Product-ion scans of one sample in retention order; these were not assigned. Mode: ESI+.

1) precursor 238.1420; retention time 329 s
69.071[17]
83.085[20]
85.103[17]
95.085[27]
109.101[21]
111.116[18]
123.046[14]
123.116[10]
127.150[17]
135.042[14]
152.017[11]
163.074[21]
165.141[12]
179.145[11]
181.123[27]
198.920[10]
205.963[11]
214.929[12]
221.118[17]
222.156[28]
236.136[16]
238.143[100]

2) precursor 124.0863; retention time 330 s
72.936[9]
78.033[9]
78.997[5]
79.053[5]
81.070[4]
81.939[3]
82.065[3]
83.060[11]
84.962[17]
97.932[7]
98.941[5]
102.951[3]
105.039[6]
105.068[4]
107.061[4]
107.953[2]
108.053[5]
113.963[4]
124.087[100]

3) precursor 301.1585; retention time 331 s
80.950[51]
107.972[74]
138.136[48]
170.019[45]
177.115[49]
177.157[58]
187.100[47]
239.238[68]
241.192[49]
247.136[56]
251.173[60]
256.203[65]
271.158[73]
274.908[47]
280.866[62]
283.263[53]
283.960[65]
285.280[61]
299.078[96]
299.109[100]
299.148[58]
299.298[65]

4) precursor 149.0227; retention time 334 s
68.946[11]
78.996[20]
89.062[8]
89.943[11]
90.904[12]
98.038[8]
104.007[18]
105.033[22]
109.066[18]
109.081[11]
109.100[8]
122.023[23]
125.005[12]
130.007[55]
130.973[8]
130.999[10]
131.021[11]
131.938[12]
132.004[27]
132.999[9]
133.064[12]
149.023[100]

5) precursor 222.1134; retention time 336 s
97.069[4]
101.003[4]
119.050[4]
125.097[3]
148.126[4]
149.025[11]
149.099[3]
165.053[7]
166.121[5]
178.123[8]
179.005[4]
180.949[4]
192.105[4]
197.990[3]
200.973[4]
205.122[3]
206.028[4]
207.031[4]
207.138[4]
207.179[5]
220.203[4]
222.114[100]

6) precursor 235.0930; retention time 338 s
103.982[5]
113.059[6]
113.965[5]
129.127[5]
131.007[5]
155.069[5]
173.048[6]
191.055[5]
197.011[5]
208.105[5]
210.953[4]
213.097[8]
213.946[5]
217.099[5]
217.137[5]
219.140[5]
219.211[5]
228.083[5]
233.080[100]
233.149[7]
233.170[4]
235.095[23]

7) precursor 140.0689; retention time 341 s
69.072[19]
79.021[17]
80.950[18]
83.085[36]
96.970[21]
97.968[25]
101.074[17]
111.090[20]
112.049[15]
113.096[18]
113.964[100]
115.987[24]
118.966[21]
121.042[14]
121.065[41]
121.104[17]
122.066[24]
123.115[27]
126.970[16]
128.964[17]
131.973[18]
140.068[74]

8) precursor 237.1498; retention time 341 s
71.086[16]
83.084[24]
95.085[25]
97.102[12]
99.118[10]
137.106[11]
169.961[10]
179.104[12]
192.077[12]
201.165[13]
213.941[11]
217.993[9]
218.012[13]
219.111[11]
219.936[10]
221.120[10]
221.189[19]
235.092[23]
235.136[27]
235.169[10]
235.198[17]
237.147[100]

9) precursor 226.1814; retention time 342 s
83.093[12]
85.101[24]
95.086[34]
97.104[17]
101.002[13]
107.077[13]
111.117[22]
113.061[14]
140.902[13]
158.961[18]
165.054[15]
166.060[17]
173.133[19]
173.163[12]
179.145[14]
184.949[13]
191.158[14]
204.965[12]
209.118[14]
210.021[12]
224.130[50]
226.181[100]

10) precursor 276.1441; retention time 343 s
107.976[12]
121.102[9]
149.023[58]
163.985[9]
165.126[12]
180.108[9]
204.076[9]
205.088[26]
216.016[11]
217.088[9]
219.116[10]
230.140[26]
231.094[10]
234.065[15]
249.120[9]
256.898[14]
257.250[12]
259.893[9]
260.116[10]
274.133[9]
274.282[10]
276.143[100]

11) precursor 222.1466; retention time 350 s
85.101[5]
111.117[8]
116.001[4]
117.099[8]
124.084[5]
135.043[8]
139.119[5]
149.101[5]
151.098[5]
163.087[5]
173.132[4]
177.170[5]
178.124[20]
184.893[5]
188.959[4]
193.163[6]
197.189[5]
202.996[6]
203.112[5]
204.981[4]
210.012[4]
222.147[100]

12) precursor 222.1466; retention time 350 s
65.039[15]
73.047[13]
77.040[17]
78.041[16]
79.055[39]
89.039[45]
90.048[73]
91.054[100]
92.057[13]
96.052[14]
96.937[16]
97.981[14]
107.050[47]
108.057[14]
109.018[34]
113.963[13]
115.054[18]
120.058[19]
122.947[16]
135.093[13]
151.046[13]
177.112[15]

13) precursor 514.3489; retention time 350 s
91.064[9]
183.946[7]
185.121[7]
232.055[12]
305.245[7]
327.228[89]
328.228[8]
328.257[8]
329.234[12]
335.276[8]
341.247[72]
342.246[11]
343.275[7]
343.297[8]
431.917[8]
445.958[9]
449.241[7]
468.979[8]
499.119[12]
499.268[9]
512.804[10]
514.348[100]

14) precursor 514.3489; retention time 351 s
67.053[7]
69.068[7]
87.044[5]
136.928[5]
138.091[8]
154.123[100]
155.069[9]
156.102[7]
157.084[5]
169.153[5]
171.148[43]
172.152[11]
230.949[8]
267.196[6]
288.197[6]
292.197[7]
307.200[5]
318.930[6]
323.819[5]
345.748[6]
363.139[5]
471.178[5]

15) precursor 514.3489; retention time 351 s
71.085[15]
80.948[30]
86.098[11]
95.085[23]
109.102[45]
112.140[11]
124.113[20]
125.104[18]
129.053[11]
137.095[15]
140.108[19]
143.001[13]
154.123[100]
155.127[23]
165.001[13]
171.149[33]
198.994[12]
226.919[12]
234.935[12]
250.968[13]
267.152[13]
281.065[15]

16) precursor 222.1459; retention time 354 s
80.955[4]
81.067[3]
137.060[5]
138.097[4]
141.091[4]
141.110[3]
148.086[3]
162.098[4]
165.050[3]
178.099[3]
179.141[5]
183.098[4]
185.007[4]
190.086[3]
193.183[4]
200.959[5]
201.133[4]
203.081[3]
204.967[3]
220.154[3]
220.230[4]
222.147[100]

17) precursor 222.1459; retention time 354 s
67.056[13]
77.038[26]
79.053[13]
81.061[13]
89.039[11]
90.046[100]
91.055[92]
93.072[21]
95.048[20]
103.054[14]
106.067[10]
107.049[74]
107.084[21]
116.049[15]
118.043[20]
121.028[10]
130.076[11]
135.045[18]
158.972[15]
176.095[11]
178.077[11]
196.972[17]

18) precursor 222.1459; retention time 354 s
65.039[30]
67.056[11]
68.026[20]
77.040[16]
79.019[11]
84.076[14]
84.960[12]
89.039[60]
89.067[11]
90.047[100]
91.055[49]
95.047[35]
98.894[11]
99.094[16]
107.049[35]
115.057[11]
117.018[11]
119.046[20]
122.054[13]
128.065[11]
140.925[11]
160.949[11]

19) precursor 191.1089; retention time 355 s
59.048[34]
69.072[29]
82.072[37]
100.991[24]
116.029[26]
117.071[44]
121.100[39]
135.043[26]
135.064[43]
137.139[27]
141.055[31]
144.102[48]
144.984[28]
149.934[100]
150.950[35]
151.068[22]
151.945[24]
159.049[36]
163.109[46]
167.963[47]
169.950[37]
174.135[47]

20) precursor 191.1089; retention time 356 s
60.987[19]
62.928[24]
72.939[19]
74.930[28]
82.938[12]
83.975[21]
84.953[35]
87.013[18]
89.993[26]
90.045[51]
90.904[53]
95.051[17]
105.044[18]
106.067[15]
107.915[10]
108.904[100]
125.042[6]
131.895[15]
163.886[24]

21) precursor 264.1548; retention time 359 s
97.105[5]
111.117[5]
115.036[5]
124.049[5]
147.004[5]
189.128[6]
191.068[5]
199.033[5]
203.058[10]
204.900[5]
205.122[7]
216.134[5]
220.141[6]
222.900[5]
236.891[5]
240.125[6]
250.082[6]
257.934[6]
262.130[7]
262.178[10]
262.241[9]
264.157[100]

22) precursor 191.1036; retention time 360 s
95.048[10]
113.124[7]
122.025[6]
126.107[7]
135.116[7]
143.999[6]
147.083[7]
148.994[12]
149.079[6]
149.929[16]
149.945[6]
151.938[10]
151.952[6]
152.941[6]
155.086[6]
162.013[9]
163.021[6]
165.060[12]
166.943[16]
173.014[6]
173.045[8]
191.104[100]

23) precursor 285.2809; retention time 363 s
71.086[7]
85.029[6]
95.086[14]
97.102[6]
129.089[11]
135.117[7]
149.134[6]
157.071[7]
171.136[8]
201.162[6]
201.182[8]
212.020[7]
225.070[11]
229.194[6]
249.183[6]
251.163[10]
253.144[6]
263.075[7]
264.069[8]
265.256[7]
270.166[7]
285.280[100]

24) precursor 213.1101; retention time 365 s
67.055[12]
83.085[15]
95.087[14]
99.986[10]
111.114[18]
127.112[11]
129.055[11]
137.095[12]
137.137[16]
149.940[11]
154.109[11]
157.122[12]
158.027[35]
161.131[18]
173.133[12]
176.985[13]
177.127[10]
177.990[10]
194.999[10]
197.160[16]
211.162[12]
213.111[100]

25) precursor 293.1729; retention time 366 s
73.070[20]
101.060[100]
102.064[15]
113.962[20]
117.090[15]
132.103[16]
139.148[16]
159.099[16]
202.075[14]
231.203[16]
233.113[16]
250.977[21]
253.964[20]
271.879[24]
291.026[17]
291.086[16]
291.119[26]
291.155[38]
291.178[20]
291.200[17]
291.225[25]
293.177[62]

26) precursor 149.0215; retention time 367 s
60.987[8]
66.033[7]
80.049[8]
89.059[12]
99.004[7]
105.965[9]
107.086[6]
108.067[12]
108.905[13]
109.065[4]
112.939[7]
116.973[6]
118.966[7]
120.965[7]
121.969[13]
130.000[11]
130.966[12]
132.004[40]
132.938[12]
133.099[5]
138.977[7]
149.022[100]

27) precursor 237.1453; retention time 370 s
59.062[11]
81.070[11]
89.060[11]
95.086[17]
103.071[13]
107.964[12]
133.092[11]
163.074[14]
163.115[12]
163.150[12]
173.140[12]
177.092[17]
189.137[13]
195.966[13]
199.005[11]
219.137[16]
219.178[19]
221.156[31]
222.176[12]
235.131[25]
235.167[37]
237.147[100]

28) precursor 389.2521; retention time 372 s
113.133[16]
125.035[4]
149.023[23]
150.016[3]
167.036[10]
192.109[3]
202.043[3]
202.085[3]
227.030[3]
238.135[3]
261.146[6]
279.161[12]
292.246[3]
333.189[3]
341.254[3]
355.116[3]
363.873[3]
371.228[3]
372.927[3]
387.240[7]
387.272[3]
389.252[100]

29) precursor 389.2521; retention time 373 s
80.945[6]
81.069[6]
93.032[18]
107.094[6]
113.966[8]
121.030[40]
127.007[12]
149.024[100]
149.071[10]
150.026[12]
170.046[8]
197.985[5]
203.049[6]
212.949[8]
219.098[5]
225.046[5]
248.083[5]
256.097[5]
261.117[5]
288.965[5]
329.023[8]
345.234[8]

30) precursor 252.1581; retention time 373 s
79.054[3]
85.101[4]
93.065[3]
111.117[3]
121.068[3]
137.002[3]
147.120[4]
151.112[3]
163.073[3]
175.148[3]
191.107[3]
195.095[5]
199.168[3]
217.156[3]
219.210[4]
222.148[3]
231.070[4]
234.952[4]
235.060[3]
250.150[3]
250.178[4]
252.156[100]

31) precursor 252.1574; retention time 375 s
83.085[3]
97.101[8]
99.115[5]
107.969[4]
109.100[3]
115.038[4]
167.066[3]
167.141[3]
177.097[3]
179.117[3]
189.042[3]
191.008[3]
195.137[3]
207.174[3]
213.887[3]
216.941[3]
219.212[4]
231.999[3]
234.151[4]
237.227[7]
250.138[3]
252.158[100]

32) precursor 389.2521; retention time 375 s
71.091[2]
113.133[4]
117.076[1]
149.023[24]
167.034[6]
191.103[2]
192.842[1]
211.970[1]
222.146[1]
261.145[2]
279.164[4]
303.911[1]
305.911[1]
311.145[2]
329.195[2]
338.907[2]
370.208[2]
373.240[1]
387.211[2]
387.238[3]
387.293[2]
389.251[100]

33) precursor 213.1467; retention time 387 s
81.068[3]
95.085[4]
97.101[3]
113.071[2]
130.053[3]
133.100[4]
135.116[4]
141.000[2]
141.089[3]
155.107[7]
158.027[4]
161.131[4]
169.119[3]
179.141[7]
180.149[3]
181.157[3]
195.135[6]
196.168[3]
197.152[13]
198.185[4]
199.169[5]
213.146[100]

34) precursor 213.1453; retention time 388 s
81.071[6]
83.087[3]
85.064[3]
95.085[6]
97.101[8]
107.086[4]
109.100[3]
121.102[4]
133.101[4]
139.111[3]
141.004[4]
158.030[5]
161.135[4]
163.147[7]
177.127[5]
178.986[4]
179.145[5]
194.002[3]
197.153[8]
198.146[4]
199.170[3]
213.147[100]

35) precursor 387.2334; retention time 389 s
69.069[21]
80.950[17]
98.975[17]
107.967[17]
116.933[16]
116.987[13]
128.074[18]
131.089[15]
149.024[100]
160.991[16]
162.958[21]
169.062[16]
170.004[18]
194.096[17]
199.062[27]
225.163[14]
256.178[18]
262.899[14]
308.910[15]
345.875[16]
370.205[18]
382.127[15]

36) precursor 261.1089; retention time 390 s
82.024[3]
143.060[3]
148.122[5]
161.096[3]
173.135[4]
203.049[4]
203.105[3]
209.152[4]
209.975[4]
211.162[6]
216.006[6]
220.022[6]
225.036[4]
239.056[3]
241.952[3]
243.180[5]
245.130[13]
246.156[4]
253.944[4]
257.006[5]
259.137[8]
261.109[100]

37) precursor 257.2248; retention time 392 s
72.052[31]
83.086[30]
85.101[49]
89.060[57]
97.064[51]
103.086[27]
117.092[54]
121.104[26]
125.097[34]
145.136[29]
167.142[29]
177.163[32]
191.057[27]
196.136[33]
201.075[28]
219.211[42]
227.121[37]
237.100[28]
240.195[100]
241.198[46]
255.157[46]
257.221[32]

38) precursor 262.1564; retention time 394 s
83.022[7]
93.068[7]
107.047[6]
125.060[6]
125.096[7]
129.047[6]
157.084[6]
161.131[6]
173.133[9]
191.143[17]
201.054[7]
203.050[10]
209.108[10]
209.158[16]
211.107[6]
227.121[16]
239.883[8]
242.119[6]
245.131[17]
246.135[12]
260.039[6]
262.156[100]

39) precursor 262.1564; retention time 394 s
60.986[34]
62.929[22]
67.056[20]
72.042[17]
76.004[22]
77.038[45]
79.053[45]
81.068[24]
84.963[20]
91.054[100]
92.057[32]
101.002[29]
101.949[17]
104.064[25]
105.044[24]
105.070[15]
118.078[19]
120.054[24]
143.063[17]
155.049[22]
170.917[34]
186.122[24]

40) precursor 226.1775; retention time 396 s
69.079[6]
83.086[18]
84.960[6]
97.099[8]
121.114[7]
129.949[9]
151.072[6]
158.959[8]
171.136[11]
173.130[10]
180.173[13]
183.998[9]
195.940[6]
198.186[13]
207.143[10]
208.170[12]
209.133[11]
209.155[17]
211.183[6]
224.088[8]
224.132[22]
226.181[100]

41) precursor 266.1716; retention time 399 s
83.086[5]
97.099[3]
101.059[2]
111.115[4]
153.090[3]
193.159[2]
206.163[3]
207.101[3]
209.155[4]
212.116[3]
237.163[2]
247.243[2]
248.142[3]
248.951[2]
249.183[4]
249.226[3]
250.002[3]
251.163[2]
251.199[4]
264.085[2]
264.159[6]
266.174[100]

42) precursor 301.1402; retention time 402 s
71.050[4]
111.115[6]
112.037[4]
136.082[4]
172.131[4]
213.144[4]
214.884[3]
230.215[4]
235.170[3]
258.057[3]
263.054[4]
265.218[4]
268.212[3]
271.989[4]
276.954[5]
280.866[5]
281.172[4]
281.246[4]
282.208[4]
299.113[23]
299.167[9]
301.141[100]

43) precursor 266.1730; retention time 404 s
71.087[6]
72.089[4]
85.101[9]
97.111[4]
111.117[4]
123.117[6]
135.114[3]
153.128[3]
153.137[3]
187.117[4]
191.094[4]
205.102[4]
207.029[4]
209.082[3]
223.122[3]
248.186[3]
249.150[3]
261.094[5]
264.127[4]
264.156[11]
264.245[4]
266.174[100]

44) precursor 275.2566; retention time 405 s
87.045[31]
157.049[51]
179.177[26]
184.137[28]
189.091[26]
203.090[56]
213.153[40]
213.925[26]
219.057[26]
230.139[100]
232.925[29]
233.954[27]
239.160[29]
245.071[41]
250.004[25]
257.140[34]
259.111[31]
267.090[51]
273.072[37]
273.128[55]
273.164[57]
273.232[27]

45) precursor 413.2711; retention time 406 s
191.116[3]
202.123[5]
213.141[4]
229.985[4]
278.123[3]
284.137[4]
288.918[7]
317.158[3]
328.063[3]
328.091[3]
334.007[5]
354.229[5]
360.244[3]
370.181[3]
372.236[4]
385.815[3]
390.223[4]
397.044[3]
397.223[3]
411.233[4]
411.306[3]
413.267[100]

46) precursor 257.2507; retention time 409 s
69.072[4]
81.070[4]
85.101[9]
89.058[8]
103.074[5]
112.052[4]
113.061[3]
114.137[3]
117.096[6]
129.055[3]
139.113[9]
142.168[4]
222.161[5]
227.163[4]
230.219[4]
233.930[4]
237.149[3]
238.150[3]
239.241[3]
245.172[4]
255.094[3]
257.247[100]

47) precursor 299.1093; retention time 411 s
175.150[8]
183.043[12]
205.042[9]
215.182[8]
219.139[10]
220.215[8]
233.072[11]
239.238[43]
255.060[8]
257.251[61]
258.249[19]
275.085[11]
275.257[15]
276.259[8]
279.233[11]
280.235[18]
281.057[10]
281.169[12]
283.185[11]
297.186[11]
297.277[12]
299.113[100]

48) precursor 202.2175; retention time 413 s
71.086[2]
95.088[3]
109.100[3]
114.973[2]
125.097[4]
127.112[2]
128.951[3]
129.057[3]
141.068[3]
143.106[3]
147.116[3]
155.974[2]
167.107[2]
175.107[2]
177.978[4]
178.997[6]
182.962[3]
183.010[3]
184.205[2]
184.984[3]
185.116[7]
202.217[100]

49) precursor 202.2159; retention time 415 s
99.080[5]
115.978[8]
117.091[5]
121.082[5]
121.099[9]
142.977[8]
144.993[5]
155.976[7]
160.984[6]
163.071[5]
175.017[6]
176.984[6]
177.971[8]
178.959[9]
180.979[5]
182.985[7]
183.173[7]
185.119[8]
185.157[7]
197.005[7]
197.158[6]
202.218[100]

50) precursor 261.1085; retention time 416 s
97.101[1]
107.086[2]
125.139[1]
137.099[1]
143.064[1]
181.020[1]
191.142[2]
198.965[2]
203.105[4]
204.885[3]
209.156[3]
215.128[2]
219.184[1]
220.031[3]
223.070[2]
223.171[1]
227.118[2]
240.994[2]
245.116[2]
259.131[3]
259.208[2]
261.110[100]

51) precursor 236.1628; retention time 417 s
82.028[1]
93.075[1]
101.060[1]
123.043[1]
155.107[3]
163.079[1]
177.012[1]
177.129[1]
181.044[1]
191.180[1]
195.102[2]
195.915[2]
201.169[1]
210.982[1]
212.009[2]
212.128[1]
213.085[1]
213.925[1]
214.149[1]
217.157[1]
234.095[1]
236.163[100]

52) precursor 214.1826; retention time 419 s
65.037[9]
67.054[100]
67.935[19]
69.033[18]
76.031[13]
77.039[46]
79.053[32]
81.071[30]
89.906[9]
90.040[19]
90.903[35]
91.053[19]
92.902[22]
95.050[10]
103.022[34]
123.079[25]
124.896[13]
128.063[17]
142.073[13]
153.075[17]
172.029[17]
197.041[34]

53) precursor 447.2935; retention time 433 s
69.071[4]
82.946[4]
84.960[4]
97.992[5]
128.964[4]
149.022[4]
163.044[4]
185.116[4]
204.944[5]
219.102[6]
236.158[5]
243.150[5]
246.920[5]
283.154[5]
285.132[5]
309.101[5]
313.206[5]
343.242[5]
366.239[8]
432.266[5]
445.310[5]
447.293[100]

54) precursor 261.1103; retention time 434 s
79.055[36]
81.070[36]
84.960[21]
90.057[17]
91.054[100]
93.070[24]
95.050[21]
96.044[23]
107.086[43]
117.074[18]
118.076[26]
119.059[23]
120.055[27]
130.065[23]
131.966[24]
135.081[22]
155.901[17]
156.095[37]
165.070[23]
216.870[28]
246.068[17]
259.226[19]

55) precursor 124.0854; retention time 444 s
72.950[8]
83.060[5]
84.959[55]
97.029[8]
99.947[6]
107.060[7]
109.942[7]
109.953[6]
113.972[9]
114.934[8]
116.973[11]
124.088[100]

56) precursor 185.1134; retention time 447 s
69.069[29]
71.049[14]
84.959[43]
85.065[16]
95.084[14]
98.983[25]
102.957[23]
126.059[16]
126.091[16]
127.074[18]
132.963[17]
137.060[14]
141.114[18]
142.978[15]
145.932[22]
149.133[27]
155.107[20]
163.943[46]
163.965[15]
167.147[23]
169.122[19]
185.116[100]

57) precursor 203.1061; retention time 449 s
83.020[6]
95.085[6]
125.040[4]
132.957[4]
142.974[5]
143.995[5]
145.006[7]
146.963[5]
153.167[4]
157.988[4]
159.967[5]
160.985[5]
161.048[5]
163.003[8]
163.985[4]
181.018[5]
184.169[5]
187.109[5]
187.148[5]
188.079[4]
192.002[5]
203.104[100]

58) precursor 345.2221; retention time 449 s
239.235[10]
251.954[9]
254.252[7]
260.059[8]
261.110[12]
283.003[8]
288.941[8]
302.946[7]
303.117[10]
313.279[7]
314.180[7]
320.008[8]
321.137[7]
325.067[7]
326.892[7]
327.091[8]
327.239[10]
328.082[11]
343.133[9]
343.173[18]
343.227[12]
345.224[100]

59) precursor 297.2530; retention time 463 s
56.964[23]
65.039[22]
66.985[22]
67.054[45]
70.065[40]
71.084[29]
72.080[100]
79.055[53]
84.966[27]
91.057[27]
93.068[26]
95.048[25]
96.082[24]
97.968[23]
98.061[27]
100.970[29]
101.954[25]
105.080[34]
105.947[30]
116.058[25]
126.090[42]
140.107[41]

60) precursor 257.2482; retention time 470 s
71.086[9]
81.069[8]
85.105[6]
89.061[8]
101.064[6]
104.079[5]
109.105[6]
113.061[9]
115.076[6]
121.065[6]
123.115[5]
137.137[6]
139.113[6]
166.084[5]
187.169[5]
219.213[6]
220.139[5]
239.163[6]
240.195[27]
241.208[7]
255.229[10]
257.248[100]

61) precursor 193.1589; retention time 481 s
65.039[17]
66.044[15]
67.055[87]
77.039[55]
79.054[47]
81.070[83]
90.048[16]
91.054[86]
93.068[19]
95.049[17]
95.086[38]
96.052[21]
105.070[33]
106.065[17]
107.010[16]
107.048[100]
109.062[28]
117.072[21]
118.923[18]
131.059[16]
136.048[16]
173.031[30]

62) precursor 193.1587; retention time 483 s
65.038[13]
67.054[100]
70.064[15]
71.929[10]
77.039[42]
79.053[31]
81.037[10]
81.069[24]
91.055[66]
93.071[11]
95.049[14]
97.065[19]
103.056[10]
104.060[10]
105.069[30]
106.066[16]
107.049[24]
108.054[10]
119.087[14]
121.095[15]
131.061[14]
135.043[17]

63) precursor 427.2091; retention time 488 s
129.051[8]
170.121[8]
181.955[7]
213.083[6]
275.167[8]
282.210[6]
295.154[7]
320.159[6]
364.154[10]
383.161[6]
388.174[8]
390.163[6]
392.317[6]
393.117[6]
402.242[6]
405.164[9]
406.073[8]
408.095[6]
410.218[9]
411.808[7]
425.218[30]
427.209[100]

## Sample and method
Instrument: impact
Run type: blank
Method: RP UPLC C18, Bruker impact II qTOF
Dataset: qTOF data for P. camemberti grown with E. coli or P. psychrophila
Accession: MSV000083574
